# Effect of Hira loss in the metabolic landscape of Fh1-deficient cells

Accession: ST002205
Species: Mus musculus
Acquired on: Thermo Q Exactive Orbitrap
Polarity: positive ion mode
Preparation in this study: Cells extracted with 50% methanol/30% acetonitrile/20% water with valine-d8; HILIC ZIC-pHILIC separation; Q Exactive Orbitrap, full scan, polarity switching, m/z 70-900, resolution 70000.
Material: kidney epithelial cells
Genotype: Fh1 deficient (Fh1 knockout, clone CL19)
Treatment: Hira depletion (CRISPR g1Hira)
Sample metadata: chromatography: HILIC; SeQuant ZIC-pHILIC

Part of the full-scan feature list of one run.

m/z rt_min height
101.071 0.28 1.2e7
95.060 0.40 3.4e6
83.060 0.52 6.1e6
95.060 0.56 3.7e6
74.097 0.62 7.2e6
95.060 0.62 4.9e6
104.071 0.62 4.6e6
143.081 0.63 5.5e6
74.097 0.95 5.1e6
95.060 0.95 4.6e6
143.081 1.01 5.4e6
104.071 1.01 4.5e6
445.164 1.03 3.6e6
423.182 1.11 2.8e6
95.060 1.16 3.3e6
748.526 1.28 3.7e6
674.461 1.28 3.6e6
391.284 1.30 1.8e8
436.341 1.30 3.4e7
832.584 1.30 5.0e6
750.541 1.30 3.3e6
766.536 1.30 3.0e6
422.326 1.30 2.6e6
149.023 1.32 1.9e7
724.526 1.32 5.1e6
190.050 1.32 5.0e6
84.284 1.32 3.7e6
778.537 1.32 2.6e6
744.552 1.34 6.4e6
804.553 1.34 3.2e6
730.537 1.36 5.5e7
782.568 1.36 2.6e7
784.583 1.36 2.4e7
808.583 1.36 2.4e7
756.552 1.36 1.9e7
810.598 1.36 1.6e7
806.568 1.36 1.5e7
780.553 1.36 1.2e7
768.588 1.36 1.0e7
792.587 1.36 8.2e6
834.599 1.36 7.4e6
754.537 1.36 4.9e6
770.603 1.36 4.5e6
790.573 1.36 3.2e6
768.551 1.36 3.0e6
702.507 1.36 2.8e6
458.347 1.36 2.6e6
732.552 1.38 1.3e8
758.568 1.38 1.1e8
760.583 1.38 8.2e7
786.599 1.38 4.6e7
704.522 1.38 2.6e7
706.537 1.38 1.5e7
718.573 1.38 1.2e7
746.567 1.38 8.9e6
794.603 1.38 8.7e6
766.573 1.38 7.9e6
744.589 1.38 7.6e6
716.558 1.38 6.8e6
772.583 1.38 6.2e6
718.537 1.38 6.2e6
812.613 1.38 5.6e6
81.394 1.38 5.6e6
701.558 1.38 4.4e6
836.614 1.38 3.9e6
728.521 1.38 3.3e6
434.383 1.38 2.7e6
703.574 1.40 1.4e7
746.604 1.40 6.8e6
742.573 1.40 3.7e6
678.505 1.40 3.4e6
84.508 1.40 3.1e6
408.368 1.42 6.8e6
279.159 1.42 5.4e6
285.133 1.42 3.1e6
414.284 1.44 3.4e7
341.195 1.44 9.1e6
397.258 1.44 8.8e6
442.316 1.44 4.5e6
391.341 1.44 2.9e6
431.094 1.44 2.5e6
183.078 1.47 1.0e7
524.371 1.47 4.7e6
522.355 1.49 5.4e6
560.327 1.49 2.7e6
496.339 1.53 1.2e7
494.324 1.53 3.1e6
388.253 1.53 3.0e6
362.326 1.53 2.6e6
343.295 1.55 9.2e6
318.300 1.55 9.0e6
344.227 1.55 5.3e6
348.310 1.55 3.3e6
300.201 1.57 8.6e6
190.089 1.57 5.6e6
239.148 1.57 5.1e6
231.170 1.57 3.8e6
239.139 1.57 3.4e6
162.058 1.59 2.6e7
247.166 1.59 5.7e6
189.113 1.59 4.7e6
260.185 1.59 2.6e6
110.065 1.61 1.1e7
123.096 1.61 4.1e6
171.113 1.63 3.7e7
185.097 1.63 2.7e7
104.070 1.63 9.3e6
212.087 1.63 2.7e6
186.123 1.67 4.8e6
242.099 1.67 2.4e6
220.118 1.69 6.5e7
274.273 1.69 1.0e7
124.087 1.69 5.2e6
232.154 1.70 1.8e7
104.070 1.72 1.1e7
112.087 1.72 7.7e6
369.351 1.72 6.3e6
273.090 1.72 4.2e6
114.091 1.72 3.5e6
125.071 1.72 2.9e6
212.095 1.74 4.5e8
101.071 1.74 1.4e7
194.084 1.74 9.2e6
198.087 1.74 6.2e6
246.242 1.74 2.8e6
95.060 1.78 4.1e6
212.105 1.82 3.0e6
212.103 1.82 2.6e6
234.077 1.84 1.0e7
423.182 1.84 5.5e6
112.087 1.88 6.9e6
445.164 1.92 4.6e6
74.097 1.94 2.5e6
123.055 1.98 1.3e7
112.087 1.98 9.6e6
185.128 1.98 3.8e6
90.091 1.98 2.9e6
170.081 2.11 7.3e6
123.055 2.13 2.1e7
118.086 2.21 2.6e6
428.275 2.48 3.3e6
703.574 2.48 2.6e6
400.244 2.50 3.7e6
166.097 2.52 1.2e7
143.082 2.54 9.6e6
189.113 2.54 7.5e6
124.087 2.58 4.4e7
247.166 2.58 2.2e7
239.139 2.58 9.1e6
176.074 2.58 8.3e6
496.339 2.58 5.8e6
262.143 2.58 5.7e6
225.134 2.58 5.0e6
134.081 2.58 2.9e6
202.180 2.58 2.8e6
343.295 2.58 2.7e6
123.055 2.60 1.3e8
185.097 2.60 6.2e7
326.378 2.60 3.6e7
118.086 2.60 2.7e7
332.331 2.60 1.3e7
125.071 2.60 1.2e7
83.060 2.60 8.8e6
189.123 2.60 7.5e6
229.155 2.60 5.9e6
228.123 2.60 5.7e6
187.108 2.60 5.2e6
274.274 2.60 4.1e6
148.043 2.60 4.1e6
167.093 2.60 3.8e6
102.074 2.60 2.9e6
165.113 2.60 2.7e6
260.185 2.60 2.6e6
146.027 2.62 3.9e6
246.170 2.62 3.5e6
144.982 2.62 3.1e6
150.112 2.64 4.7e6
95.060 2.64 4.7e6
168.066 2.64 4.6e6
134.060 2.64 3.2e6
150.055 2.64 2.6e6
271.074 2.64 2.6e6
170.081 2.66 4.9e8
152.071 2.66 3.0e7
304.299 2.66 1.4e7
112.087 2.66 9.8e6
118.123 2.66 3.8e6
347.140 2.66 3.5e6
90.091 2.66 2.6e6
74.097 2.67 2.8e6
232.154 2.73 4.7e7
95.060 2.79 5.0e6
220.118 2.89 1.2e8
242.100 2.89 7.3e6
150.112 2.89 3.2e6
95.060 2.91 5.0e6
120.081 2.91 3.3e6
104.071 2.99 6.4e6
130.050 2.99 2.4e6
143.081 3.00 5.5e6
